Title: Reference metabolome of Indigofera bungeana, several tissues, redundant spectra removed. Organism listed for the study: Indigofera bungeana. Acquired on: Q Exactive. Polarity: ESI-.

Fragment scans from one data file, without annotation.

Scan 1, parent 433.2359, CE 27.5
strong (>30%): 78.9578 152.9950
medium (5-30%): 96.9685 433.2362

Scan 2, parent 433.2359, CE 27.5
strong (>30%): 78.9578 152.9949
medium (5-30%): 96.9684 433.2356

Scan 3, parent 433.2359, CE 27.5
strong (>30%): 78.9578 152.9949
medium (5-30%): 96.9684
weak (<5%): 433.2360

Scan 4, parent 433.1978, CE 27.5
strong (>30%): 59.0125 148.0395 273.1245 291.1352 335.1251
medium (5-30%): 71.0125 73.0281 80.0493 85.0282 89.0233 94.0651 97.0159 101.0233 113.0233 120.0445 122.0602 124.0758 136.0393 150.0554 166.0502 168.0658 231.1142 317.1144 336.1271 433.1982
weak (<5%): 106.0651 125.0230 389.2093

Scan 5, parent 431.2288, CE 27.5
strong (>30%): 59.0125
medium (5-30%): 71.0125 101.0232 161.0447
weak (<5%): 89.0232

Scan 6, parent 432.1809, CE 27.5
strong (>30%): 59.0125 128.0343 143.0453 254.0781 272.0888 306.0764
medium (5-30%): 58.0286 74.0235 86.0235 87.0550 99.0552 127.0502 135.0553 146.0450 153.0660 160.0065 177.0333 179.0452 210.0876 288.0665 307.0789 432.1812
weak (<5%): 101.0709 141.0660 145.0609 167.0452 167.0814

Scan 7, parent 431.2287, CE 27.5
strong (>30%): 59.0125
medium (5-30%): 71.0126 89.0231 119.0338
weak (<5%): 101.0232

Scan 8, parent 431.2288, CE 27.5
strong (>30%): 59.0125
weak (<5%): 71.0125

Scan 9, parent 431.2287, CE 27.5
strong (>30%): 59.0125
medium (5-30%): 71.0125 85.0283 101.0231 113.0231 161.0446 371.2079

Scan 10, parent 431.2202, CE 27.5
strong (>30%): 78.9578 152.9949
medium (5-30%): 96.9685 431.2207

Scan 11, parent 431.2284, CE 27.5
strong (>30%): 59.0125
medium (5-30%): 282.0534
weak (<5%): 193.0136 297.0767

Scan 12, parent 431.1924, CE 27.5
strong (>30%): 59.0125 209.1179 269.1394
medium (5-30%): 71.0126 73.0282 83.0126 89.0231 99.0440 101.0232 113.0233 207.1386 225.1496 270.1431 311.1502
weak (<5%): 85.0283 165.1278 251.1289 371.1693

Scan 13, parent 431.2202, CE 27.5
strong (>30%): 78.9578 152.9949
medium (5-30%): 96.9684
weak (<5%): 431.2195

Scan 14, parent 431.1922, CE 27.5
strong (>30%): 59.0125 251.1287
medium (5-30%): 71.0125 85.0283 89.0232 99.0440 101.0232 113.0234 119.0340 189.1283 207.1385 227.0348 252.1326 255.0296 284.0327 431.1899
weak (<5%): 285.0394

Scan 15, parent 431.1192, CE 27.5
strong (>30%): 57.0332 99.0440 125.0234
medium (5-30%): 59.0125 71.0125 97.0283 101.0232
weak (<5%): 161.0446

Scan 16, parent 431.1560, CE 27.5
strong (>30%): 59.0126 125.0235 169.0134
medium (5-30%): 57.0333 71.0124 179.0346 194.0577 209.0813 269.1029 385.0782
weak (<5%): 85.0283 161.0236

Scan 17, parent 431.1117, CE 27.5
strong (>30%): 59.0125 125.0234 151.0391 233.0816
medium (5-30%): 57.0333 71.0126 89.0231 101.0233 107.0491 113.0233 204.0424 234.0847 305.1031 371.2070 413.1233
weak (<5%): 85.0283 161.0453 177.0185 203.0344

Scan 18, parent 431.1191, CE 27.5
strong (>30%): 108.0204 152.0105 167.0341
medium (5-30%): 123.0440 299.0760 431.1196

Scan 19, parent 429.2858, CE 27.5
strong (>30%): 59.0125
medium (5-30%): 295.2280

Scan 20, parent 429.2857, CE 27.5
strong (>30%): 59.0125
medium (5-30%): 70.0993 295.2286

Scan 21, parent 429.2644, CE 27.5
strong (>30%): 221.0815 429.2643
medium (5-30%): 115.9196 151.0392 207.0655 222.0886 233.0813
weak (<5%): 111.0439 180.0419 203.0707 235.0972

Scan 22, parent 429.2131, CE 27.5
strong (>30%): 59.0125
medium (5-30%): 71.0126 89.0232 101.0234 119.0339
weak (<5%): 207.1380

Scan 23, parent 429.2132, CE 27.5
strong (>30%): 59.0125
medium (5-30%): 71.0125 89.0232

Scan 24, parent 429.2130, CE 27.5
strong (>30%): 59.0125
medium (5-30%): 71.0125 89.0231 101.0232 113.0232 119.0341
weak (<5%): 179.0551

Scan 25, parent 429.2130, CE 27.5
strong (>30%): 59.0125
medium (5-30%): 71.0125 89.0231 101.0232 119.0338

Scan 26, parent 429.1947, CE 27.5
strong (>30%): 115.9196
medium (5-30%): 99.9245 116.9275
weak (<5%): 116.9196 172.9541

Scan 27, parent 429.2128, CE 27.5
strong (>30%): 59.0125
medium (5-30%): 71.0125 73.0282 101.0232 113.0232
weak (<5%): 83.0126

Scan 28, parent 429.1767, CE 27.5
strong (>30%): 59.0125 249.1129
medium (5-30%): 71.0125 89.0232 101.0232 113.0234 119.0338 153.0186 161.1326 205.1229 429.1774
weak (<5%): 108.0203 109.0285 152.0107

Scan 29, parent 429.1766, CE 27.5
strong (>30%): 59.0125 71.0126 89.0232 205.1228 249.1131
medium (5-30%): 85.0283 99.0439 101.0233 113.0234 119.0339 161.1327 179.0555 187.1119 250.1171 429.1781
weak (<5%): 72.9920 161.0450 225.0776

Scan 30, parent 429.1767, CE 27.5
strong (>30%): 59.0125 71.0126 89.0232 205.1228 249.1131
medium (5-30%): 85.0282 101.0232 113.0234 119.0339 161.1327 429.1744
weak (<5%): 99.0440 179.0552

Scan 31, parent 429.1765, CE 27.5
strong (>30%): 59.0125
medium (5-30%): 71.0125 101.0230 165.0909 309.1331 327.1436
weak (<5%): 85.0283 113.0235 123.0439 225.1492 387.2017

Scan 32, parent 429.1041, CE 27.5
strong (>30%): 108.0206 109.0285 152.0106 153.0185 429.1035
medium (5-30%): 59.0125 71.0126 85.0283 95.0127
weak (<5%): 123.0078 315.0724

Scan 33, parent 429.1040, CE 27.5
strong (>30%): 109.0284 153.0184
medium (5-30%): 59.0125 65.0384 135.0078
weak (<5%): 91.0177 429.1036

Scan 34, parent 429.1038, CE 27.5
strong (>30%): 113.0233 161.0236 267.0721
medium (5-30%): 59.0125 71.0126 75.0075 85.0283 87.0076 89.0231 99.0077 133.0284 135.0442 163.0754 179.0343 249.0612 429.1033
weak (<5%): 95.0126

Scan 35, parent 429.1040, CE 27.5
strong (>30%): 85.0283 113.0234 161.0235 163.0756 267.0721 429.1015
medium (5-30%): 57.0333 59.0125 71.0125 72.9918 75.0075 87.0076 89.0232 99.0076 122.0365 125.0235 129.0183 133.0286 135.0442 169.0135 179.0341 249.0608 325.1300
weak (<5%): 95.0127 111.0077 137.0231 207.0661

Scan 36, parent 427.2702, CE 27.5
strong (>30%): 59.0125
medium (5-30%): 293.2125

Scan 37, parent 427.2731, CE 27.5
strong (>30%): 59.0125 61.9871 71.0126 78.9578 79.9560 96.9590 265.0704 290.9709 329.2334 344.9448 373.0251 427.2708
medium (5-30%): 89.0668 107.9921 182.1012

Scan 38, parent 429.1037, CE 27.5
strong (>30%): 135.0442 163.0756 267.0718 429.1013
medium (5-30%): 59.0125 71.0126 75.0074 85.0282 87.0076 89.0233 99.0077 113.0234 122.0366 161.0236 179.0335 249.0615
weak (<5%): 133.0285 268.0757

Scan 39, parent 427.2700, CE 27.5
strong (>30%): 59.0125
medium (5-30%): 293.2123

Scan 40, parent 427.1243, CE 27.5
strong (>30%): 149.0234 164.0470 179.0705 223.0606
medium (5-30%): 59.0126 121.0284 193.0135 208.0372
weak (<5%): 163.0387

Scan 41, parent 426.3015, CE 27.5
strong (>30%): 147.0442 164.0708 426.3021
medium (5-30%): 58.0286 72.0079
weak (<5%): 96.9590

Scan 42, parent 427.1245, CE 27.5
strong (>30%): 59.0125 149.0446
medium (5-30%): 73.0282 89.0232 131.0341 209.0809
weak (<5%): 71.0124 147.0805

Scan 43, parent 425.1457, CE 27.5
strong (>30%): 93.0334 137.0235

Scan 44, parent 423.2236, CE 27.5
strong (>30%): 59.0125 71.0126 73.0282 85.0282 101.0233 291.1814 423.2237
medium (5-30%): 55.0177 83.0126 89.0232 99.0076 113.0233 159.0293 161.0448 292.1844
weak (<5%): 57.0333 95.0128 131.0342

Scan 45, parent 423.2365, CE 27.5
strong (>30%): 171.1018 193.0840 341.2331
medium (5-30%): 59.0124 84.0204 97.0284 97.0647 193.1221 225.1490 264.0981 342.2369 363.2078
weak (<5%): 99.0440 233.1148 243.1600

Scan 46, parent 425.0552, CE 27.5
strong (>30%): 252.0424 267.0660
medium (5-30%): 223.0394 251.0347 253.0459 268.0692
weak (<5%): 132.0204 224.0471 425.0545

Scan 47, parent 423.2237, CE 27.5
strong (>30%): 59.0125 71.0126 73.0282 85.0282 101.0233 291.1815 423.2238
medium (5-30%): 55.0176 57.0334 83.0126 87.0076 89.0232 95.0127 99.0076 113.0233 159.0293 161.0447 292.1849
weak (<5%): 125.0235

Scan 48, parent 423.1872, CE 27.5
strong (>30%): 59.0125
medium (5-30%): 71.0125 89.0232 119.0341
weak (<5%): 101.0233

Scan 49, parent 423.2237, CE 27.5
strong (>30%): 59.0125

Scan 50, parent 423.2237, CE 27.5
strong (>30%): 59.0125 71.0125 73.0282 85.0283 101.0233 291.1815 423.2236
medium (5-30%): 55.0176 57.0333 83.0126 89.0232 99.0076 113.0233 161.0447 292.1847
weak (<5%): 87.0076 95.0126 125.0234 159.0289

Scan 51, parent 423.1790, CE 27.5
strong (>30%): 59.0125 71.0126 85.0282 111.0805 150.0311 165.0542 173.0807 195.0657
medium (5-30%): 57.0330 72.9921 73.0282 75.0076 87.0074 89.0233 91.1081 96.9648 101.0236 109.0646 113.0232 125.0229 134.9328 149.0235 287.0667
